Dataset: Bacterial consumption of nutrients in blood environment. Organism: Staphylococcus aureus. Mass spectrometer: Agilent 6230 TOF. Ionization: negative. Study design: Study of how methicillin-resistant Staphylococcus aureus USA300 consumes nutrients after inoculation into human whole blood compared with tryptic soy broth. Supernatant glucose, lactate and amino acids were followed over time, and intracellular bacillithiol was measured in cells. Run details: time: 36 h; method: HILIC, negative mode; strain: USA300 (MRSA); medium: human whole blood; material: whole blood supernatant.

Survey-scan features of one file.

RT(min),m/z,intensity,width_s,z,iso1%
1.37,863.031,5.9e4,7,-,-
1.37,839.029,5.8e4,8,-,-
1.37,817.027,5.8e4,7,-,-
1.37,845.028,5.8e4,8,-,-
1.37,865.031,5.8e4,8,-,-
1.37,975.042,5.8e4,8,1,37
1.37,1003.044,5.7e4,7,1,37
1.37,849.030,5.7e4,8,-,-
1.37,979.044,5.7e4,8,1,36
1.37,853.030,5.7e4,8,-,-
1.37,1045.051,5.7e4,8,-,-
1.37,823.027,5.6e4,8,-,-
1.37,827.027,5.6e4,7,-,-
1.37,841.028,5.6e4,8,-,-
1.37,1011.046,5.5e4,8,1,40
1.37,1007.045,5.5e4,8,1,36
1.37,855.029,5.5e4,8,-,-
1.37,851.028,5.5e4,6,-,-
1.37,821.026,5.4e4,8,-,-
1.37,837.028,5.4e4,7,-,-
1.37,847.027,5.4e4,8,-,-
1.37,833.027,5.4e4,8,-,-
1.37,1041.050,5.4e4,8,-,-
1.37,825.027,5.3e4,8,-,-
1.37,829.026,5.3e4,8,-,-
1.37,807.024,5.3e4,7,-,-
1.37,1039.047,5.3e4,7,-,-
1.37,1047.050,5.3e4,8,-,-
1.37,799.023,5.3e4,7,-,-
1.37,811.025,5.2e4,8,-,-
1.37,795.024,5.2e4,7,-,-
1.37,1043.050,5.2e4,8,-,-
1.37,819.026,5.2e4,8,-,-
1.37,201.800,5.1e4,10,-,-
1.37,803.025,5.0e4,8,-,-
1.37,809.024,4.9e4,9,-,-
1.37,815.025,4.9e4,8,-,-
1.37,797.022,4.9e4,8,-,-
1.37,1061.052,4.8e4,8,-,-
1.37,1051.048,4.8e4,8,-,-
1.37,781.023,4.8e4,8,-,-
1.37,791.022,4.7e4,7,-,-
1.37,789.025,4.7e4,8,-,-
1.37,805.024,4.6e4,8,-,-
1.37,1089.052,4.6e4,8,1,43
1.37,785.023,4.6e4,8,-,-
1.37,779.022,4.6e4,8,-,-
1.37,801.024,4.4e4,8,-,-
1.37,278.040,4.4e4,5,-,-
1.37,771.021,4.4e4,7,-,-
1.37,767.022,4.4e4,8,-,-
1.37,783.022,4.4e4,8,-,-
1.37,777.023,4.4e4,8,-,-
1.37,1103.054,4.3e4,8,1,47
1.37,775.023,4.3e4,8,-,-
1.37,787.023,4.2e4,8,-,-
1.37,1111.055,4.2e4,8,1,49
1.37,761.022,4.1e4,8,-,-
1.37,753.021,4.1e4,8,-,-
1.37,765.020,4.1e4,8,-,-
1.37,769.020,4.0e4,8,-,-
1.39,197.806,5.2e5,8,-,-
1.39,195.809,4.0e5,8,-,-
1.39,199.803,2.5e5,8,-,-
1.39,355.203,9.9e4,6,-,-
1.39,607.264,5.2e4,4,-,-
1.41,170.832,1.9e6,5,1,6
1.41,168.835,1.2e6,5,-,-
1.41,174.827,7.7e5,5,-,-
1.41,232.832,2.7e5,5,-,-
1.41,230.835,2.1e5,5,-,-
1.41,176.825,2.1e5,5,-,-
1.41,234.829,1.8e5,5,-,-
1.41,330.809,1.8e5,4,-,-
1.41,328.812,1.5e5,4,-,-
1.41,332.807,1.3e5,4,-,-
1.41,173.830,1.1e5,5,-,-
1.41,236.827,8.0e4,4,-,-
1.41,294.829,7.8e4,4,-,-
1.41,292.833,7.6e4,4,-,-
1.41,390.812,5.2e4,4,-,-
1.42,390.897,9.4e4,5,-,-
1.42,355.052,8.2e4,9,-,-
1.42,243.060,5.2e4,14,-,-
1.44,132.946,2.1e6,8,1,1
1.44,96.969,1.6e6,18,-,-
1.44,78.958,1.8e5,25,-,-
1.44,580.910,1.8e5,10,1,8
1.44,204.994,7.2e4,7,-,-
1.44,341.035,7.2e4,6,-,-
1.44,314.904,6.8e4,5,-,-
1.44,154.927,6.8e4,7,-,-
1.44,176.935,6.0e4,4,-,-
1.44,630.817,5.1e4,6,-,-
1.44,439.009,4.3e4,7,-,-
1.44,252.904,4.0e4,4,-,-
1.44,384.951,4.0e4,5,-,-
1.46,200.096,2.0e5,5,-,-
1.46,202.997,2.0e5,7,-,-
1.46,210.961,1.5e5,17,-,-
1.46,202.093,1.4e5,5,-,-
1.46,310.998,9.3e4,5,-,-
1.46,151.025,8.1e4,6,-,-
1.46,187.004,7.8e4,7,-,-
1.46,112.936,6.9e4,8,-,-
1.46,277.030,6.5e4,10,-,-
1.46,92.927,6.0e4,12,-,-
1.46,328.990,5.6e4,4,-,-
1.46,160.840,5.6e4,4,-,-
1.46,162.837,5.4e4,4,-,-
1.46,482.936,5.3e4,7,-,-
1.46,343.004,5.1e4,7,-,-
1.46,70.946,4.9e4,5,-,-
1.46,94.924,4.5e4,12,-,-
1.47,166.017,1.9e6,4,-,-
1.47,254.069,1.1e6,4,1,13
1.47,352.046,5.9e5,5,1,12
1.47,334.045,4.9e5,4,-,-
1.47,167.020,4.2e5,8,-,-
1.47,346.080,3.8e5,3,-,-
1.47,173.007,2.8e5,6,-,-
1.47,180.032,2.3e5,3,-,-
1.47,422.097,1.9e5,4,-,-
1.47,124.989,1.6e5,5,-,-
1.47,358.045,1.3e5,4,-,-
1.47,168.016,1.2e5,3,-,-
1.47,318.050,1.1e5,3,-,-
1.47,179.054,8.0e4,5,-,-
1.47,134.888,7.8e4,8,-,-
1.47,94.980,4.8e4,4,-,-
1.47,158.951,4.6e4,8,-,-
1.49,263.994,2.1e6,5,1,23
1.49,335.048,3.6e5,7,1,23
1.49,222.967,1.7e5,5,-,-
1.49,192.957,6.8e4,4,-,-
1.49,152.994,6.4e4,5,-,-
1.49,263.026,6.1e4,5,-,-
1.49,479.195,4.2e4,8,1,30
1.51,433.024,2.1e5,6,1,16
1.51,250.972,9.0e4,8,-,-
1.51,168.981,8.8e4,28,-,-
1.51,678.887,8.6e4,10,-,-
1.51,1017.971,4.1e4,13,1,25
1.52,362.974,8.3e5,6,1,9
1.52,460.951,3.9e5,7,1,8
1.52,229.046,4.4e4,4,-,-
1.56,215.031,7.3e4,8,-,-
1.57,292.922,6.0e6,16,1,1
1.57,194.945,3.3e6,16,1,0
1.57,390.899,6.3e5,16,-,-
1.57,610.798,2.9e5,15,1,6
1.57,142.974,2.3e5,16,1,3
1.57,488.876,8.7e4,14,-,-
1.57,256.922,5.0e4,11,-,-
1.59,512.822,3.1e5,16,1,7
1.59,318.883,1.7e5,15,1,7
1.59,510.858,1.3e5,28,-,-
1.59,308.019,1.0e5,10,-,-
1.59,416.860,8.7e4,14,1,8
1.59,200.980,4.6e4,14,-,-
1.59,210.042,4.4e4,11,-,-
1.61,551.174,2.9e5,11,1,25
1.61,176.936,1.2e5,17,-,-
1.61,336.890,8.7e4,16,-,-
1.61,238.918,8.0e4,17,-,-
1.61,649.152,7.4e4,10,1,25
1.69,294.004,5.2e5,9,-,-
1.69,323.016,1.3e5,15,-,-
1.69,620.259,1.1e5,7,1,31
1.69,147.028,1.0e5,8,-,-
1.69,245.006,8.8e4,4,-,-
1.69,642.243,8.8e4,8,1,33
1.69,544.267,7.9e4,9,1,31
1.69,452.106,6.7e4,13,-,-
1.69,295.002,5.1e4,10,-,-
1.69,418.039,4.6e4,12,-,-
1.69,514.110,4.5e4,9,-,-
1.69,489.958,4.4e4,10,-,-
1.71,196.027,3.4e5,8,-,-
1.71,199.036,2.5e5,6,1,8
1.71,352.889,8.5e4,8,-,-
1.71,334.882,8.2e4,8,-,-
1.71,522.281,7.9e4,7,1,28
1.71,753.233,7.6e4,8,1,31
1.71,307.006,7.4e4,12,-,-
1.71,103.003,5.8e4,9,-,-
1.71,256.915,4.9e4,7,-,-
1.71,432.856,4.1e4,8,-,-
1.72,635.169,1.4e5,8,1,25
1.72,733.146,1.1e5,8,1,26
1.72,254.912,9.9e4,8,-,-
1.72,300.046,9.5e4,7,-,-
1.72,364.944,9.3e4,16,-,-
1.72,174.038,6.2e4,7,-,-
1.72,266.968,6.0e4,12,-,-
1.72,202.071,5.7e4,4,-,-
1.72,209.029,4.9e4,56,-,-
1.72,272.016,4.8e4,7,-,-
1.72,272.923,4.6e4,8,-,-
1.74,191.018,5.3e6,24,1,7
1.74,423.160,9.3e5,22,1,23
1.74,311.167,3.9e5,15,1,20
1.74,205.033,3.6e5,19,1,9
1.74,437.175,3.3e5,22,1,23
1.74,325.182,3.1e5,15,1,22
1.74,252.985,2.6e5,15,-,-
1.74,297.151,1.6e5,15,1,19
1.74,149.009,1.5e5,9,-,-
1.74,339.198,1.0e5,16,-,-
1.74,111.009,6.0e4,22,-,-
1.74,288.998,4.9e4,18,-,-
1.76,409.144,1.1e6,22,1,21
1.76,395.128,4.3e5,22,1,20
1.76,155.009,1.4e5,16,1,9
1.76,147.064,1.3e5,6,-,-
1.76,183.041,1.2e5,7,1,8
1.77,119.034,9.0e4,19,-,-
1.77,211.011,7.6e4,63,-,-
1.79,254.979,1.1e5,18,1,11
1.79,302.013,6.2e4,15,1,26
1.81,412.881,1.9e5,29,-,-
1.82,352.046,1.6e5,11,1,13
1.82,138.970,6.4e4,19,-,-
1.82,237.983,5.4e4,83,-,-
1.82,222.967,4.6e4,12,-,-
1.86,124.988,8.3e4,15,-,-
1.86,728.793,5.9e4,17,-,-
1.86,493.174,5.1e4,10,-,-
1.87,133.989,7.1e4,19,-,-
1.91,630.816,8.6e4,17,-,-
1.92,226.013,7.8e4,10,-,-
1.92,195.041,4.0e4,6,-,-
1.94,254.069,2.9e5,15,-,-
1.94,128.034,1.7e5,7,-,-
1.94,164.010,1.5e5,7,-,-
1.94,532.840,5.6e4,13,-,-
1.96,171.006,1.1e5,8,1,8
1.96,149.042,9.0e4,10,-,-
1.96,177.038,7.5e4,10,-,-
1.96,314.906,6.7e4,19,-,-
1.96,134.890,6.6e4,49,1,12
1.96,217.045,4.2e4,5,-,-
1.97,166.016,7.5e5,6,-,-
1.97,135.028,3.3e5,10,-,-
1.97,263.993,2.9e5,11,-,-
1.97,180.032,6.2e4,12,-,-
1.97,358.044,5.2e4,10,-,-
1.97,168.014,4.1e4,7,-,-
1.99,699.186,6.5e4,10,1,32
2.02,417.937,9.9e4,16,-,-
2.04,355.054,5.8e4,12,1,15
2.04,662.910,4.5e4,15,-,-
2.04,341.038,4.2e4,14,1,24
2.07,444.975,1.1e5,12,1,9
2.07,243.060,5.9e4,14,1,17
2.09,124.006,4.4e5,11,-,-
2.09,221.983,2.7e5,13,-,-
2.09,249.017,2.1e5,7,1,8
2.09,472.012,1.1e5,8,1,13
2.09,346.999,5.9e4,10,-,-
2.14,292.034,1.5e5,9,-,-
2.14,463.201,6.3e4,12,1,35
2.16,335.048,1.8e5,8,1,17
2.16,167.019,1.3e5,12,1,10
2.16,477.216,8.8e4,17,1,29
2.16,144.922,6.2e4,31,1,17
2.16,465.182,5.6e4,14,1,28
2.16,433.025,4.4e4,9,1,17
2.17,264.996,1.5e5,14,1,9
2.17,359.047,7.3e4,14,1,21
2.17,202.996,4.5e4,12,-,-
2.19,479.196,1.4e5,14,1,28
2.19,493.213,1.2e5,15,1,30
2.19,179.054,7.6e4,18,-,-
2.21,362.974,1.5e5,13,-,-
2.21,491.231,1.1e5,20,1,28
2.21,505.245,7.7e4,23,1,31
2.21,507.226,5.7e4,29,1,31
2.29,277.032,6.0e4,19,1,21
2.32,215.031,2.1e5,10,1,8
2.32,195.046,6.4e4,22,-,-
2.36,551.174,6.4e4,13,1,28
2.39,212.926,5.7e4,18,-,-
2.42,534.258,4.6e4,9,-,-
2.47,199.036,1.6e5,11,1,10
2.47,598.255,6.5e4,11,1,31
2.47,578.284,6.4e4,11,1,33
2.47,480.307,4.1e4,11,1,31
2.49,226.055,5.8e4,8,-,-
2.49,495.184,4.3e4,42,1,31
2.49,551.092,4.0e4,9,-,-
2.51,311.167,5.7e5,97,1,22
2.51,325.183,4.7e5,97,1,21
2.51,159.969,4.0e5,98,-,-
2.51,297.151,2.3e5,93,1,19
2.51,339.199,1.5e5,97,1,23
2.51,124.984,9.6e4,37,-,-
2.51,487.130,7.3e4,26,-,-
2.51,221.953,7.0e4,10,-,-
2.51,471.133,6.3e4,24,-,-
2.51,771.500,5.8e4,23,-,-
2.51,485.149,5.0e4,26,1,35
2.51,231.936,4.8e4,35,-,-
2.51,207.012,4.5e4,40,-,-
2.51,266.970,4.3e4,39,-,-
2.52,481.168,5.2e4,41,1,28
2.52,364.944,5.1e4,33,-,-
2.56,292.922,9.4e5,30,-,-
2.56,409.144,8.9e5,35,-,-
2.56,423.160,7.6e5,33,1,21
2.56,395.128,3.5e5,30,1,20
2.56,437.175,2.6e5,32,1,22
2.56,135.969,1.3e5,141,-,-
2.56,390.896,6.0e4,25,-,-
2.56,501.145,5.8e4,27,-,-
2.56,785.516,4.4e4,24,-,-
2.57,489.130,4.7e4,23,1,32
2.59,510.858,7.8e4,33,-,-
2.61,410.147,1.8e5,33,-,-
2.61,411.144,7.4e4,36,-,-
2.61,425.160,6.4e4,48,-,-
2.62,294.004,9.3e4,20,-,-
2.62,196.027,6.7e4,23,-,-
2.67,194.943,7.1e5,56,-,-
2.67,412.881,1.8e5,43,-,-
2.69,630.816,9.0e4,40,-,-
2.74,314.904,6.1e4,58,-,-
2.82,532.840,6.7e4,53,-,-
2.84,434.863,4.0e4,38,-,-
2.94,601.138,8.0e4,16,1,23
2.94,699.116,4.5e4,14,1,22
3.02,176.943,5.8e4,144,-,-
3.11,175.980,7.6e4,126,-,-
3.22,124.006,1.5e5,14,-,-
3.22,221.978,1.4e5,10,-,-
3.32,237.970,4.6e4,23,-,-
3.36,255.028,5.6e4,14,1,16
3.36,504.207,4.5e4,13,1,32
3.36,290.010,4.3e4,13,-,-
3.41,570.134,1.0e5,30,-,-
3.41,234.988,5.2e4,177,-,-
3.46,227.981,2.7e5,473,-,-
3.49,61.988,3.4e6,122,-,-
3.51,182.030,7.1e4,60,-,-
3.52,982.990,3.3e5,145,1,23
3.54,495.302,1.7e5,93,1,36
3.59,134.863,4.3e4,112,-,-
3.69,242.051,4.7e4,18,-,-
3.72,215.030,1.0e5,20,1,10
3.77,237.952,1.1e5,72,-,-
3.77,522.321,1.1e5,89,-,-
3.77,136.945,6.6e4,100,-,-
3.81,514.323,4.5e4,12,1,30
3.82,487.304,8.3e4,12,1,31
3.86,221.953,1.2e5,72,-,-
3.86,216.923,4.9e4,113,-,-
3.87,301.926,5.2e4,63,-,-
3.89,161.967,1.1e5,100,-,-
3.89,239.944,1.1e5,71,-,-
3.89,276.908,9.7e4,63,-,-
3.91,192.939,1.0e5,83,-,-
3.91,294.899,8.2e4,61,1,18
3.91,162.838,6.9e4,58,-,-
3.91,523.324,4.0e4,89,-,-
3.94,214.925,1.3e5,55,-,-
3.94,219.958,7.8e4,84,-,-
3.94,241.940,4.4e4,68,-,-
3.96,319.917,6.6e4,62,-,-
3.96,208.937,5.2e4,61,-,-
4.01,196.931,1.3e5,63,-,-
4.02,160.841,8.0e4,59,-,-
4.02,282.973,4.4e4,63,-,-
4.06,256.927,4.1e4,21,-,-
4.07,197.807,6.6e4,83,-,-
4.07,195.810,5.5e4,71,-,-
4.19,826.559,9.2e4,18,1,49
4.24,339.032,2.6e5,8,1,14
4.24,701.190,1.6e5,11,1,29
4.24,711.218,9.1e4,12,1,28
4.24,763.190,5.6e4,12,1,28
4.24,779.206,4.2e4,12,1,29
4.36,311.037,1.0e5,11,1,19
4.36,239.993,6.2e4,12,-,-
4.42,267.010,3.0e5,9,1,12
4.42,297.021,6.7e4,10,-,-
4.45,213.962,6.5e4,59,-,-
4.47,142.977,5.2e5,142,1,6
4.47,214.922,1.1e5,22,-,-
4.47,126.986,8.2e4,61,-,-
4.47,802.559,8.1e4,21,1,50
4.47,93.007,7.2e4,81,-,-
4.47,100.967,7.1e4,54,-,-
4.47,214.954,6.4e4,22,-,-
4.47,256.931,4.5e4,18,-,-
4.49,134.868,4.1e4,33,-,-
4.50,281.026,2.7e5,13,-,-
4.50,354.915,1.0e5,50,-,-
4.52,212.962,7.9e5,61,-,-
4.52,274.941,2.5e5,45,-,-
4.52,146.969,1.8e5,54,-,-
